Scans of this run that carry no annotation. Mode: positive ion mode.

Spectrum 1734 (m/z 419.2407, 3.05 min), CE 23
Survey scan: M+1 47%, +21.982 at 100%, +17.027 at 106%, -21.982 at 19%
419.2401 100
408.3360 4
368.6763 4
347.9240 4
324.3519 4
200.1797 4
105.0611 5

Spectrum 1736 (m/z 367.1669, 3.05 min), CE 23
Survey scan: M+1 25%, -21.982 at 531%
367.1664 100
299.3372 7
280.2582 8
264.8337 7
193.9037 8
149.0958 7
111.9253 8

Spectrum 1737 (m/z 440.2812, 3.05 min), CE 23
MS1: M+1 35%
350.9155 19
311.1288 100
288.8503 17
245.1090 19
87.0896 18
78.0322 18
53.9190 20

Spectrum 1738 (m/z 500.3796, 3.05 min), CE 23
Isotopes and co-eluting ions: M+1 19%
167.8163 87
145.9676 97
121.9204 100
86.9106 90

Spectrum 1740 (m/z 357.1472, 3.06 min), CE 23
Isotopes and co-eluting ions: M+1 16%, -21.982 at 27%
357.1468 100
327.7635 5
75.0275 5
72.9609 6
60.9101 5

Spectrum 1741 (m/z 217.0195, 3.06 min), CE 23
217.0197 100
203.0040 53
155.0703 37
134.1695 16
79.9021 18

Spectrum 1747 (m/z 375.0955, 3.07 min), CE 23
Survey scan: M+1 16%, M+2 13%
346.0687 17
293.1989 16
291.0023 100
270.8647 18
232.1485 20
172.8824 17
159.8837 18
149.1570 17
66.0370 16

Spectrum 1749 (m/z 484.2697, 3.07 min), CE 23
484.2751 100
441.2496 51
327.2002 51
225.8428 54
62.0334 49
61.9767 54

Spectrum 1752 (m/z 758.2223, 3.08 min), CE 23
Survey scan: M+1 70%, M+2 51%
503.1072 48
429.0883 67
415.0352 32
359.0287 37
355.0702 44
299.0617 100
281.0502 24
239.0954 16
221.0850 16
167.0558 10

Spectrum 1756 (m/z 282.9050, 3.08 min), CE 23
267.1729 86
183.9947 100

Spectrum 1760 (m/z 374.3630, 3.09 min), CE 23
374.3628 100
348.8952 5
336.2525 5
291.0023 20
276.9854 6
247.2033 5
215.1661 6
120.0909 6
81.8849 5

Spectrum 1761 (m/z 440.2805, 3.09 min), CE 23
392.1064 92
380.3296 94
336.6807 100
169.0865 86
92.8845 89

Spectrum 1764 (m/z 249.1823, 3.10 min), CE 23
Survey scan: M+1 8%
249.1836 100
239.7303 3
80.9478 3

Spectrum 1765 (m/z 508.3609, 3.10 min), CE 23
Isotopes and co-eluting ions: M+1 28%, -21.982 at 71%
508.3605 100
357.6628 5
339.6474 4
291.8089 4
242.3801 4
221.5052 4
174.7286 4
147.4562 4
68.3481 4
63.2641 4

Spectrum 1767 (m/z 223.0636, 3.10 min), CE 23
223.0634 100
213.0086 11
79.0810 10
79.0363 10
63.0767 9

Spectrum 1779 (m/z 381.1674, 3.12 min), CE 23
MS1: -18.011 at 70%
381.1682 100
342.2778 7
342.0690 7
268.8152 8
267.8742 7
234.8848 8
197.8132 8
143.1635 10
123.0898 8
63.9600 9

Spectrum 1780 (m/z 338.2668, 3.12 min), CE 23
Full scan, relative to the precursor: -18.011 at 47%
338.2664 100
321.3133 8
235.9808 8
74.0973 9
53.0217 8

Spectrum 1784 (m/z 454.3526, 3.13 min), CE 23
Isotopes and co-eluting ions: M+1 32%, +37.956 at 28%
454.3526 100
440.3445 25
298.2755 41
280.2637 81
273.8171 26
263.2375 31
254.2282 26
185.8920 27
175.1468 26
138.0469 28

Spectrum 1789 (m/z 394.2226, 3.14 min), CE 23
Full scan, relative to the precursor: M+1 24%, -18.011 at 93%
202.0889 100
182.0807 50
159.9144 62
131.9391 56
97.1141 49

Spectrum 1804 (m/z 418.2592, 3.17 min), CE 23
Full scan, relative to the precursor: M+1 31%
379.6621 100
107.1225 93
99.0623 97

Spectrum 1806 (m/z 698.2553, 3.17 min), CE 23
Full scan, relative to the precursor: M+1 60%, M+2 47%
647.1190 37
385.8443 36
369.1232 62
350.7656 41
304.0885 36
295.1030 76
280.1288 30
239.0954 100
221.0850 51
147.8435 33

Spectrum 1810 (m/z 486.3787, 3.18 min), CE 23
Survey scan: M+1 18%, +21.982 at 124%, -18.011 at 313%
413.6151 91
305.9365 75
172.4698 79
146.1922 80
107.8320 76
94.4370 74
83.7024 76
79.1985 100
74.8085 83
55.1478 85

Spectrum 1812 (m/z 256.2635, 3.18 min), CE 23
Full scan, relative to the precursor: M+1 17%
256.2635 100

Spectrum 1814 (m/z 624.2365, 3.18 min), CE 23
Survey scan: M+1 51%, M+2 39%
584.9055 53
491.3606 56
295.1025 100
259.2593 56

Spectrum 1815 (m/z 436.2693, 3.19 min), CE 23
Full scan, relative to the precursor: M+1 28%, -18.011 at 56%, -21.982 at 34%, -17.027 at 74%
372.7205 88
351.9628 94
266.0341 100
234.8206 81
88.9094 94
52.9892 83

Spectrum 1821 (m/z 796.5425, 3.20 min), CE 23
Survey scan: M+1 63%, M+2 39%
796.5480 100
472.4026 55
467.7587 44
426.2613 49
222.9939 48
158.1458 48
133.0858 85
131.0709 51
89.0597 52
88.1001 47

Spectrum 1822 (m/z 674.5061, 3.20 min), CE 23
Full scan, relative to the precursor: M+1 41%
162.0821 55
138.1316 52
123.0570 49
117.0909 100

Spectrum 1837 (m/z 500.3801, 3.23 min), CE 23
445.0640 93
346.8392 98
185.2185 83
154.1924 95
56.0216 100

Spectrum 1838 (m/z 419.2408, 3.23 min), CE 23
419.2410 100
290.9032 6
286.3042 6
200.3360 6
179.4666 6
154.4010 5
116.6605 6
55.3996 5
51.1409 6

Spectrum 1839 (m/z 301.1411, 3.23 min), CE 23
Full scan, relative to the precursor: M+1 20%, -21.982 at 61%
301.1411 100
150.1307 7

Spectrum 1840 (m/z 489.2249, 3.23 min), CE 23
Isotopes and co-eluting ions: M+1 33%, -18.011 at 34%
489.2244 100
454.2387 10
418.9986 11
384.4730 10
283.6921 12
237.7731 9
202.0657 15
177.1591 11
139.1068 9
120.0635 9

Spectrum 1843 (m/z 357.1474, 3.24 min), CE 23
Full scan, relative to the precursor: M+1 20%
357.1469 100
175.0517 5
153.8596 6
144.8541 6
123.1232 6

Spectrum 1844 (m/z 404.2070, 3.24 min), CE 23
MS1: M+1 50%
351.2882 52
349.7144 56
268.0800 59
259.3241 65
259.3050 52
223.7769 71
202.0657 100
106.9788 58
106.9144 51
52.9545 54

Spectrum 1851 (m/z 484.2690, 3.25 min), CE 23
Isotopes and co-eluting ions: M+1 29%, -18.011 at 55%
484.2751 100
364.2098 43
202.0889 82
172.1922 42
133.0859 49

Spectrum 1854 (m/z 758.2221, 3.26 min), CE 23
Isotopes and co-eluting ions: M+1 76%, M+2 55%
503.1073 55
429.0881 53
415.0358 37
359.0284 34
355.0694 37
341.0183 10
299.0614 100
281.0506 27
239.0954 19
221.0849 14

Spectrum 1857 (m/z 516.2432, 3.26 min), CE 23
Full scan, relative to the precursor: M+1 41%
516.2437 100
457.1858 8
377.2450 8
341.3119 8
80.9372 7
68.9592 7

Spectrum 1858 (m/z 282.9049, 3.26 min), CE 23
279.1807 68
262.7865 71
252.2682 100
187.2292 68
60.0685 60

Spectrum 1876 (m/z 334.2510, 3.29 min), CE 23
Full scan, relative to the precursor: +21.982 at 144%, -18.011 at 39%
267.8934 53
259.7256 57
202.0657 100
160.0305 52
90.9768 58
58.9415 50

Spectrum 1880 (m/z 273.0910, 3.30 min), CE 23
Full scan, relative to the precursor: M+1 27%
273.0907 100
60.0602 3

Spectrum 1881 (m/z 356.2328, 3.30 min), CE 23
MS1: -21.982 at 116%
356.2327 24
320.2563 100
286.0106 13
278.3471 9
214.0736 9
202.9646 10
151.0025 10
66.0107 9
61.9127 10

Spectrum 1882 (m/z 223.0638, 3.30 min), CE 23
223.0635 100
209.0901 9
50.9869 8

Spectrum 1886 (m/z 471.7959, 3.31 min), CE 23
230.8308 100
203.9906 80
167.8540 76
166.0562 88
132.9536 97
131.1472 83
124.0039 81
120.9090 80
75.0252 78

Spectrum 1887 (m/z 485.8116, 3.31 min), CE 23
402.1411 87
353.3122 91
340.2271 92
309.2622 88
134.0094 100

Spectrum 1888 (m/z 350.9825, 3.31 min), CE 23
282.9042 42
258.9518 19
203.0854 100
110.0788 19
90.9767 41
64.9468 19
54.8954 18

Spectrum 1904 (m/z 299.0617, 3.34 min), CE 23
299.0622 100
231.1948 39
230.8177 45
177.9232 34
137.0031 42
56.0514 37

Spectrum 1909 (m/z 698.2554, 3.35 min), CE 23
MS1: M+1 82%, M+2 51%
460.0984 69
433.3872 60
369.1226 96
307.2302 66
295.1026 79
239.0944 75
221.0843 100
202.0657 90
89.0056 59
80.9478 68

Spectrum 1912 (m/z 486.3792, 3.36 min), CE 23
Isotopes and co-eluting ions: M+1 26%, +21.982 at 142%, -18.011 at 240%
448.7009 95
283.8930 83
219.0881 100
111.9929 86

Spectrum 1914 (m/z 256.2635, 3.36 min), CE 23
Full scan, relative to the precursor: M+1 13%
256.2633 100

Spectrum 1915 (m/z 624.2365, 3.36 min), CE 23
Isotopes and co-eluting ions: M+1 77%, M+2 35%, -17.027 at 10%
450.0011 93
295.1033 99
239.0945 90
213.8219 81
165.8639 82
116.9374 80
80.9478 100

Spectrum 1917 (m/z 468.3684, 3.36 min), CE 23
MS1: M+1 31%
468.3670 34
450.2968 14
298.2741 11
280.2633 44
263.2369 34
245.2256 17
184.0732 100
123.9244 7
106.0448 6
104.1070 22

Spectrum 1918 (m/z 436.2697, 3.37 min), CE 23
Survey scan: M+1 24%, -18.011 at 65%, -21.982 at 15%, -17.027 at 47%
295.9560 100
262.8332 98
108.8578 91
97.1107 89

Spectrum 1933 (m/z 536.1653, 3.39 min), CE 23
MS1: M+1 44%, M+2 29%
498.8257 42
466.3766 51
415.0370 87
299.0609 100
281.0512 82
225.0951 42
185.1460 44
167.1896 55
134.9727 41
71.0898 46

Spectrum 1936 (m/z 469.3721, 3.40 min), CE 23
469.3672 56
335.9094 31
323.0284 35
234.8488 30
185.0772 39
184.0735 100
104.1068 45
50.9216 33

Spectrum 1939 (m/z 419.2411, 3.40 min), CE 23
419.2402 100
344.9046 10
335.2662 8
282.9053 9
145.0998 9
102.8916 11
75.1040 11

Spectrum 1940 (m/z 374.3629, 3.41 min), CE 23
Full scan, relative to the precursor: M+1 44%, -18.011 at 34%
374.3632 100
117.7917 8
75.9566 9
70.7553 8
61.2645 7
56.2748 7
51.8283 8

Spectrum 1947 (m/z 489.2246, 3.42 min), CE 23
489.2243 100
472.3350 9
348.3620 7
295.1370 6
198.8831 7
173.1280 6

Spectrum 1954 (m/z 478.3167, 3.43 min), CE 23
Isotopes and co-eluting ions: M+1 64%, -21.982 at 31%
455.8282 100
427.1525 86
401.2124 75
85.0291 79
67.9772 70
63.9498 76
55.8921 75

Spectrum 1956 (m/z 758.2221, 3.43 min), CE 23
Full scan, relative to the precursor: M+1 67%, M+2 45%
758.2177 10
503.1068 47
429.0886 53
415.0367 37
359.0281 26
355.0700 42
299.0616 100
281.0506 31
239.0950 16
221.0846 14

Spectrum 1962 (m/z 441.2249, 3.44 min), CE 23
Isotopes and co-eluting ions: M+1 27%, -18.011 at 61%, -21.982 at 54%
441.2245 100
379.7686 5
357.0549 4
266.7244 5
253.0059 5
197.0026 4
140.1579 4
121.9793 4
110.9815 5
62.9491 4

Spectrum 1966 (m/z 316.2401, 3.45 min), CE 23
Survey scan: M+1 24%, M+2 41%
208.1590 86
203.0708 78
123.6388 77
111.7793 89
88.7530 79
77.2498 80
74.6619 100
66.4210 73
55.8630 69

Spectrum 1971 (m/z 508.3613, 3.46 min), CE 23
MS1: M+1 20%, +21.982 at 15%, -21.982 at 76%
508.3611 100
351.5486 5
301.6323 5
157.9955 5
106.6802 6
88.8585 5
70.1617 4
63.7553 5

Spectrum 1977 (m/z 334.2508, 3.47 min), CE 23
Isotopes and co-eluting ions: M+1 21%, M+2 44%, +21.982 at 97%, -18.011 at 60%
327.3604 97
293.1995 99
151.1812 92
149.1193 93
133.8759 83
121.0631 86
86.9697 100

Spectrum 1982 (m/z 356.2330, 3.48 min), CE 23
356.2339 15
320.2560 100
223.9892 7
110.8886 7
102.9881 6
96.0966 7
96.0880 7
65.9723 8

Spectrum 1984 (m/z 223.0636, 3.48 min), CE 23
223.0634 100
175.9521 7

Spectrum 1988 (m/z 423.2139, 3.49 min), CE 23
423.2145 100
396.3021 9
202.0597 12
192.7985 9
155.9339 11
84.9619 8
53.9818 9

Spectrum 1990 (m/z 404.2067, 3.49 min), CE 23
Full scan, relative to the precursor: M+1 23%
324.3803 99
204.8960 91
128.8307 100
116.9827 89
94.0705 85
65.9833 99
57.9649 84
54.9992 85
51.0634 84

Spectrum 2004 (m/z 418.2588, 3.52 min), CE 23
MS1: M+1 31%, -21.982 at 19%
388.9521 100
269.1414 99
243.8363 87
129.0353 85

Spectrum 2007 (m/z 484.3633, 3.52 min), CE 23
120.0005 79
108.9171 94
94.0214 100

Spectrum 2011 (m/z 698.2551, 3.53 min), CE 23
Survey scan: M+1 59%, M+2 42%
527.4315 40
477.1718 39
299.0617 54
295.1035 100
225.0438 46
221.0844 40
203.9585 43
107.9669 46
90.0732 40

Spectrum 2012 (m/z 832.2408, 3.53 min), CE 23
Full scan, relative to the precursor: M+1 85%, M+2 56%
429.0894 16
415.0365 13
371.8734 10
359.0287 13
355.0699 100
299.0620 36
281.0510 12
239.0955 17
221.0849 16
149.0455 8

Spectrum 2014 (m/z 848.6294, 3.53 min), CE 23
565.0164 94
382.0605 95
217.8264 92
174.1030 75
117.0910 100

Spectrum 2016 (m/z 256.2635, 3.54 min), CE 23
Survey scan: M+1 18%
256.2633 100

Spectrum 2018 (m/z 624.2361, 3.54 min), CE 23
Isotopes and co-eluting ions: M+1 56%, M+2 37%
470.5260 88
330.9668 92
266.1760 100
224.8758 91
139.8624 87
78.9171 96
76.0466 93

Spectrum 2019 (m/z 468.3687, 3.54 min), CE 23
468.3688 27
450.2985 8
338.9378 7
298.2734 9
280.2635 24
263.2369 22
219.2579 7
184.0732 100
104.1069 36
83.8740 7

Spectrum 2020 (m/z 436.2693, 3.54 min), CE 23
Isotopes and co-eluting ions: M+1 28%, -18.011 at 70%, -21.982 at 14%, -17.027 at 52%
172.1559 86
127.9518 94
77.9796 92
62.0225 95
52.9492 100

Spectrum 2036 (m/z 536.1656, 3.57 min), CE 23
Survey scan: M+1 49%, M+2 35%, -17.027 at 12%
503.1094 54
415.0361 42
299.0625 100
281.0509 30
127.8702 26
84.9670 28
80.0398 23

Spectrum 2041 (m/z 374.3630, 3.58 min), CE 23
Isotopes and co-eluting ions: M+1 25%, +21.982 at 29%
374.3626 100
199.2174 8
109.9598 8
76.0961 7

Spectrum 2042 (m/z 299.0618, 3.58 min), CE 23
299.0626 100
282.0533 62
203.9246 68
158.0174 81
51.0533 56

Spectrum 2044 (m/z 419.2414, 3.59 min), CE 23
419.2407 100
246.8378 14
130.1378 13

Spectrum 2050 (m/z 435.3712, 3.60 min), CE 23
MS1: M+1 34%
417.6562 89
322.3376 100
305.6925 85
294.8055 93
274.1628 81
189.8936 94
169.1105 83
99.0574 90
79.9513 79

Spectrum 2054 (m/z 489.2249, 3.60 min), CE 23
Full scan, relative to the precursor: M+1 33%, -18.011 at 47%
489.2257 100
343.3524 8
114.8994 9
82.0021 7
80.9481 8

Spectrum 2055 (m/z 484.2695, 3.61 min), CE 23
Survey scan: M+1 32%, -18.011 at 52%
484.2749 100
396.7380 48
296.2590 78
147.1929 43

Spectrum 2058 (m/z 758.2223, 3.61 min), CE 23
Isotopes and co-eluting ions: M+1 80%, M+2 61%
503.1077 56
429.0885 53
415.0359 37
359.0281 35
355.0700 36
299.0616 100
281.0509 39
239.0954 16
225.0434 9
221.0846 15

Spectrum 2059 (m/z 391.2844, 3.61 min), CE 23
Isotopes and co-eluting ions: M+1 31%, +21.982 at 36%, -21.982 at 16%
310.8950 98
281.1533 98
173.0174 87
152.0113 86
95.0978 100

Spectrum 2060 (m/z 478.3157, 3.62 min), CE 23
143.9589 100
102.8926 93
68.0907 90
60.9912 99

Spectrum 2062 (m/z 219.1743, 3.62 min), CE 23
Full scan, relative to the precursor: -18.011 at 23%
219.1746 100
163.1482 7

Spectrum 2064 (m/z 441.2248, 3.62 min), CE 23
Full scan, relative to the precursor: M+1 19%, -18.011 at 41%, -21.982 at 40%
441.2247 100
368.4373 4
132.9427 4
129.1539 4

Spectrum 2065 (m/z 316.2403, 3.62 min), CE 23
316.2385 100
294.0209 52
280.2636 77
278.7901 59
99.0257 50

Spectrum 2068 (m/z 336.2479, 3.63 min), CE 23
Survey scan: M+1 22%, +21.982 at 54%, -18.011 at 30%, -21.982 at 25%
336.2513 100
166.0463 56
150.1950 56
106.8566 67
96.0932 62
80.1077 63
73.9841 56
62.0834 64
54.0774 65

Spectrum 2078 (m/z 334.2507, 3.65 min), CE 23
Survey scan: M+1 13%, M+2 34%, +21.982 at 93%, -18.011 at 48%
204.0266 96
182.9957 100
153.1807 98
99.1251 94
88.9781 87
76.9281 100

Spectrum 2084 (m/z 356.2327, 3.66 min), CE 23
356.2326 15
334.1248 7
329.8222 8
320.2561 100
291.1691 9
274.0944 7
91.0574 9
57.9625 7
50.9573 8

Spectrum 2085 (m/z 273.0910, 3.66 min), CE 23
273.0913 100
234.0571 6

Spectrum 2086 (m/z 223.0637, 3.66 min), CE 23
223.0638 100
188.8181 13
176.0246 11
150.9035 9
149.8333 9

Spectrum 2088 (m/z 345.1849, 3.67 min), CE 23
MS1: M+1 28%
319.2310 100
290.7307 93
240.0005 93
120.1243 97

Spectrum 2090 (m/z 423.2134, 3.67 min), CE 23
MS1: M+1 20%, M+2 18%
423.2135 100
292.1310 8
256.5045 8
90.6562 8
81.2981 7
79.0858 8
75.8327 9
73.1457 7
53.4215 8
50.5618 8

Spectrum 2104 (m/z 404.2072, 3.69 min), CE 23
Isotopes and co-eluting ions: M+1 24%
298.4384 93
288.0641 100
140.8907 80
139.2797 96
117.8077 85
104.8023 89
98.4050 93
93.8055 85
83.8685 89

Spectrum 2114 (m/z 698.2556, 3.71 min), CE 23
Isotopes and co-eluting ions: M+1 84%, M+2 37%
535.7385 45
369.1229 95
295.1029 100
285.0449 43
267.0602 44
262.3234 40
239.0944 75
202.0889 76
102.0818 44
80.9479 52

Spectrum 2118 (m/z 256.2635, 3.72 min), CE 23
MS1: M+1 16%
256.2634 100

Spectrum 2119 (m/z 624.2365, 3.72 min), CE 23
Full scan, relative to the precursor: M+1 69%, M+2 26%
369.1254 77
295.1035 80
243.9792 62
239.0947 100
69.0593 65

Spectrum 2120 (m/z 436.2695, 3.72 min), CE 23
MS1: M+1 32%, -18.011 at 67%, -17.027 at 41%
214.6561 79
190.3486 82
134.6530 76
117.3177 100
100.7028 77
98.8604 71
84.8309 80
67.7777 73
64.5974 82
62.0022 72

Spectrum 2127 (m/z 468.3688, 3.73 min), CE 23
369.1261 9
280.2636 17
263.2368 15
217.9610 11
184.0731 100
177.0870 10
145.8554 9
104.1068 64

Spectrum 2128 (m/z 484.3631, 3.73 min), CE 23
348.4040 100
325.6709 91
255.9705 87
213.9531 92

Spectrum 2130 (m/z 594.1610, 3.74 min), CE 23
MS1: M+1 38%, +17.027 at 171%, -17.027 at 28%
577.1337 100
317.3856 29
242.8113 27
184.0730 36
91.8850 29
79.1004 30

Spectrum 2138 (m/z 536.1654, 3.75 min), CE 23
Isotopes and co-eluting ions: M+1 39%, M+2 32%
503.1055 29
415.0367 61
359.0291 27
302.9703 27
299.0621 100
298.9078 28
281.0522 36
234.8965 25
210.7540 25
105.9749 25

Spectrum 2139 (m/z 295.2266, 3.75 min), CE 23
295.2248 100
217.2217 19
217.1006 26
167.1392 19
88.9783 23

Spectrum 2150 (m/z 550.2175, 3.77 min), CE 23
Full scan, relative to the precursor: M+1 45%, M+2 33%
483.7779 81
470.0283 96
338.9203 81
301.7121 97
224.1650 85
127.0333 82
107.0876 90
104.8520 78
82.9477 100

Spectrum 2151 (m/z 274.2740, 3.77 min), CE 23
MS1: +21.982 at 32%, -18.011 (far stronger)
274.2741 100
98.2938 8
97.8305 7
94.1413 7
90.2567 8
65.3951 7
65.3046 7
58.7331 7
55.7306 8

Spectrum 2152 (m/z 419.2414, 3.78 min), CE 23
419.2407 100
363.1747 12
282.9048 14
219.1992 12
73.0794 14

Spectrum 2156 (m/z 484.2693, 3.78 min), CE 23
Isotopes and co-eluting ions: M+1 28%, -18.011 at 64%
484.2738 100
387.3586 52
346.0771 47
253.9268 51
180.9021 46
130.8673 48
93.9020 46
88.9777 45
71.8850 46

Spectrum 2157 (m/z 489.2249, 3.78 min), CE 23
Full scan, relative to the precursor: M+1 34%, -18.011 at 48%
489.2252 100
418.9942 12
416.4788 10
354.9053 10
258.0269 10
242.9150 8

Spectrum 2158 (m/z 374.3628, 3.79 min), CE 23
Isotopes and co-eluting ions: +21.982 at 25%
374.3637 100
223.5661 9
168.6142 9
141.7753 9
113.5364 9
73.4030 11
63.6320 9
62.6688 9
60.7447 10
55.5096 10

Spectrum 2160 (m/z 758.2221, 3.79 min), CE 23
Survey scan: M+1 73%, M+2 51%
503.1073 73
429.0886 68
415.0369 39
359.0285 35
355.0705 47
299.0618 100
281.0508 24
239.0947 21
225.0433 11
221.0847 15

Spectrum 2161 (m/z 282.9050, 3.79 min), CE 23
252.2703 100
110.9593 94

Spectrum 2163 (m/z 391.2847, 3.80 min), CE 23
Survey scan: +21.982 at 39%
342.9570 93
295.7546 100
110.9467 99
71.9728 90

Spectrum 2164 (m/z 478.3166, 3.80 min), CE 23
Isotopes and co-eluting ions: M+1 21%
409.7467 84
213.9830 95
156.1210 76
154.0765 83
122.1069 100
72.9230 89
72.0429 78

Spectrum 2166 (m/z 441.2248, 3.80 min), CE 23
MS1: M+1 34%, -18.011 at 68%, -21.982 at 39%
441.2245 100
283.3288 5

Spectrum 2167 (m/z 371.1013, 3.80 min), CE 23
355.0701 100
129.1491 28
105.9414 29
60.9249 29
52.0455 27

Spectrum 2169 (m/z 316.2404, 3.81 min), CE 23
292.7172 81
255.2329 99
245.2257 93
143.8138 86
102.9420 94
91.9108 93
79.0878 100

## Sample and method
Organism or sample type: Homo sapiens
Mass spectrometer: Thermo Orbitrap Exploris 240
Strain: HFF-hTERT fibroblasts
Time: 48 hours post infection
Treatment: HCMV infection (TB40/E-GFP)
Material: cultured fibroblast cells
Sample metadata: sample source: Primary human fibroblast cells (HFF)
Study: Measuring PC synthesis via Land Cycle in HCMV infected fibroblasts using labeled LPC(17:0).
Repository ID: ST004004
